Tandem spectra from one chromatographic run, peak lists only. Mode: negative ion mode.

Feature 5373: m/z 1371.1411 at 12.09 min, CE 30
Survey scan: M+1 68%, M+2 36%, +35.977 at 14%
78.083 / 105, 116.963 / 117, 131.088 / 241, 211.991 / 115, 304.247 / 632, 388.432 / 119, 583.471 / 119, 711.699 / 165, 984.747 / 231, 1239.035 / 999

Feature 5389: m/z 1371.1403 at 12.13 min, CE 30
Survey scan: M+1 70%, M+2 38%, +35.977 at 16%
88.104 / 177, 131.089 / 216, 173.207 / 174, 245.221 / 203, 304.237 / 847, 410.658 / 191, 439.870 / 221, 540.832 / 187, 711.989 / 189, 990.834 / 205, 1070.234 / 210, 1239.030 / 999

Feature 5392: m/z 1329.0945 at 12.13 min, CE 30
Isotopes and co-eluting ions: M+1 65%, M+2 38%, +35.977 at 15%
95.964 / 194, 304.240 / 999, 425.133 / 204, 789.932 / 175, 1056.935 / 200, 1239.047 / 688

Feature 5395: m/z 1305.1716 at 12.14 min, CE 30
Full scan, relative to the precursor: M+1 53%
91.036 / 196, 136.819 / 195, 180.897 / 224, 304.245 / 999, 711.728 / 253, 1041.949 / 266

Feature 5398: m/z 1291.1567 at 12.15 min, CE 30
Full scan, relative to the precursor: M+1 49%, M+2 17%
203.103 / 218, 304.238 / 999, 711.163 / 239, 711.694 / 217, 781.162 / 203, 831.630 / 256

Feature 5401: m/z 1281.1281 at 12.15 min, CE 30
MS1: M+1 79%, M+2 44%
129.009 / 170, 132.892 / 211, 218.154 / 198, 304.251 / 999, 309.284 / 188, 711.754 / 236

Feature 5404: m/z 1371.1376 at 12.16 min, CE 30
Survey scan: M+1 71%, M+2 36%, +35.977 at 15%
131.089 / 181, 304.237 / 638, 441.526 / 169, 489.489 / 158, 712.173 / 211, 984.740 / 276, 1239.042 / 999

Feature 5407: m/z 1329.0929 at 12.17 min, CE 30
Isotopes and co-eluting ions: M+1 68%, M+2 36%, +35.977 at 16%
184.092 / 148, 247.838 / 131, 304.235 / 635, 443.272 / 140, 482.813 / 167, 583.111 / 181, 984.738 / 194, 1239.026 / 999, 1311.082 / 172

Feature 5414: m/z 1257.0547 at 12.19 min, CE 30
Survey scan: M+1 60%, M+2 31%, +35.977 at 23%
284.154 / 136, 304.228 / 302, 304.266 / 295, 440.341 / 136, 705.899 / 148, 711.627 / 260, 1239.041 / 999

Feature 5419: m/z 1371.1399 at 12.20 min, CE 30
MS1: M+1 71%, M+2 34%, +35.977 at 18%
131.088 / 188, 200.082 / 104, 304.249 / 530, 546.165 / 107, 779.592 / 109, 984.741 / 168, 1239.031 / 999

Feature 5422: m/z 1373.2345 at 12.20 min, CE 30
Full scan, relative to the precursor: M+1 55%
304.251 / 999, 356.703 / 194, 416.713 / 216, 480.892 / 243, 712.120 / 363, 822.622 / 215, 1241.039 / 330

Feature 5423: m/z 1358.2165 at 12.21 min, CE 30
71.616 / 212, 73.261 / 195, 98.514 / 200, 146.429 / 199, 153.401 / 243, 225.311 / 205, 247.311 / 184, 304.247 / 999, 711.693 / 310

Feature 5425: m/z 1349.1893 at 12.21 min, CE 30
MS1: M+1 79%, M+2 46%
101.002 / 198, 119.156 / 195, 174.205 / 167, 304.248 / 999, 558.827 / 176, 712.039 / 332, 930.513 / 202, 1000.919 / 205, 1025.659 / 200

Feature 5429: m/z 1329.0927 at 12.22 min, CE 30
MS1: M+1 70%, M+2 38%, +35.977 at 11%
117.085 / 212, 304.256 / 999, 711.281 / 196, 898.278 / 169, 947.497 / 206, 949.800 / 178, 1058.516 / 194, 1239.035 / 849

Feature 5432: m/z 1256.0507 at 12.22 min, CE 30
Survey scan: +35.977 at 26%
183.008 / 141, 263.294 / 130, 304.092 / 129, 304.224 / 229, 304.265 / 327, 328.768 / 134, 433.893 / 135, 711.632 / 129, 721.894 / 134, 858.159 / 128, 983.733 / 290, 1238.029 / 999

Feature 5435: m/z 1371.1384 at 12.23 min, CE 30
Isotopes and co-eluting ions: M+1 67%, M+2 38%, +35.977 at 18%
119.071 / 105, 131.089 / 170, 304.237 / 484, 386.134 / 90, 444.476 / 105, 712.197 / 130, 725.338 / 111, 950.312 / 135, 1239.038 / 999

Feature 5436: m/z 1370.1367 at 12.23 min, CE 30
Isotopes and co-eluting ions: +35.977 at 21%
131.089 / 287, 202.815 / 223, 304.244 / 814, 328.007 / 215, 364.287 / 172, 983.746 / 338, 1238.031 / 999

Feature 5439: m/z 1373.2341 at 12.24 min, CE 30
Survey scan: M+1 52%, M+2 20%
131.088 / 232, 139.887 / 175, 304.255 / 999, 1241.026 / 274, 1281.021 / 218

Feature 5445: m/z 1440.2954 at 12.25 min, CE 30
123.046 / 744, 417.028 / 999, 711.676 / 943, 909.857 / 799, 1092.366 / 810, 1362.339 / 846

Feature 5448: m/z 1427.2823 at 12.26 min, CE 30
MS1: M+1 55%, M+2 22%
79.016 / 265, 299.696 / 296, 304.231 / 999, 339.158 / 310, 582.034 / 330, 707.667 / 315, 712.460 / 595

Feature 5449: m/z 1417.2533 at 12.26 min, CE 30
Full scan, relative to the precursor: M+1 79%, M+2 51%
288.109 / 310, 304.253 / 999, 310.204 / 318, 360.114 / 406, 694.125 / 336, 711.659 / 556, 1053.138 / 357

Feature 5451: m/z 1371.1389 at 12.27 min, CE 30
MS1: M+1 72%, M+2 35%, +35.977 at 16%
131.088 / 195, 304.248 / 759, 984.749 / 515, 1219.931 / 164, 1239.046 / 999

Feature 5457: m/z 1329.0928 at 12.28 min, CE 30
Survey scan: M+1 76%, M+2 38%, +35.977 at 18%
89.042 / 213, 304.216 / 291, 304.259 / 672, 570.689 / 159, 984.761 / 293, 1239.032 / 999

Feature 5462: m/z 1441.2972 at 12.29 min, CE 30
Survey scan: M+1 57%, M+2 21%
108.955 / 434, 193.775 / 470, 304.230 / 999, 540.142 / 469

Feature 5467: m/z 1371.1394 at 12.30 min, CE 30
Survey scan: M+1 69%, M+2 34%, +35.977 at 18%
77.911 / 114, 131.089 / 140, 172.108 / 113, 304.245 / 618, 660.295 / 126, 712.121 / 137, 984.744 / 180, 1239.048 / 999

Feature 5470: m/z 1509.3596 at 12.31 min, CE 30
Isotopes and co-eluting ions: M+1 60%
84.271 / 219, 105.100 / 211, 112.156 / 217, 140.765 / 201, 203.836 / 210, 304.240 / 999, 306.851 / 218, 512.392 / 212, 523.957 / 240, 560.152 / 236, 850.089 / 208, 1064.813 / 278, 1096.487 / 231, 1115.157 / 227

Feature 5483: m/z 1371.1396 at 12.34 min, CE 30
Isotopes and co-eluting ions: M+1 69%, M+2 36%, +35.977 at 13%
213.193 / 143, 272.197 / 132, 273.750 / 154, 304.231 / 494, 499.387 / 188, 524.439 / 151, 984.756 / 210, 1239.035 / 999

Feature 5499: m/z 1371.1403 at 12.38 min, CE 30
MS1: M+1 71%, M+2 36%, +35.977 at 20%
131.089 / 182, 140.074 / 135, 226.844 / 112, 236.903 / 133, 277.000 / 120, 304.231 / 531, 485.064 / 118, 504.814 / 148, 984.732 / 188, 1239.036 / 999

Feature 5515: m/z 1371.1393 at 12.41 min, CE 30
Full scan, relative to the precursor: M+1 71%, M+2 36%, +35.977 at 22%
131.089 / 224, 251.197 / 187, 304.229 / 445, 304.266 / 350, 448.919 / 183, 1239.048 / 999

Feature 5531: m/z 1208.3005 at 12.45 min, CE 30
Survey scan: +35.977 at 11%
304.239 / 323, 429.695 / 92, 632.584 / 77, 1208.294 / 999

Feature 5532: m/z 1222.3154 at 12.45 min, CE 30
94.967 / 64, 304.230 / 189, 304.270 / 125, 319.885 / 55, 350.339 / 62, 399.015 / 79, 493.758 / 61, 508.809 / 60, 697.053 / 65, 711.546 / 206, 1222.312 / 999

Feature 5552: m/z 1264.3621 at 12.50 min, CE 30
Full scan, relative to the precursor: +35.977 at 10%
304.228 / 226, 304.267 / 218, 711.575 / 194, 1106.504 / 125, 1149.580 / 131, 1264.362 / 999

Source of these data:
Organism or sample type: Homo sapiens
Mass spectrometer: Thermo Q Exactive HF hybrid Orbitrap
Mass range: highmz
Genotype: HADHA mutant
Method: reversed phase C18, negative mode
Material: iPSC-derived cardiomyocytes
Treatment: fatty acid supplementation
Time: 6 days
Title: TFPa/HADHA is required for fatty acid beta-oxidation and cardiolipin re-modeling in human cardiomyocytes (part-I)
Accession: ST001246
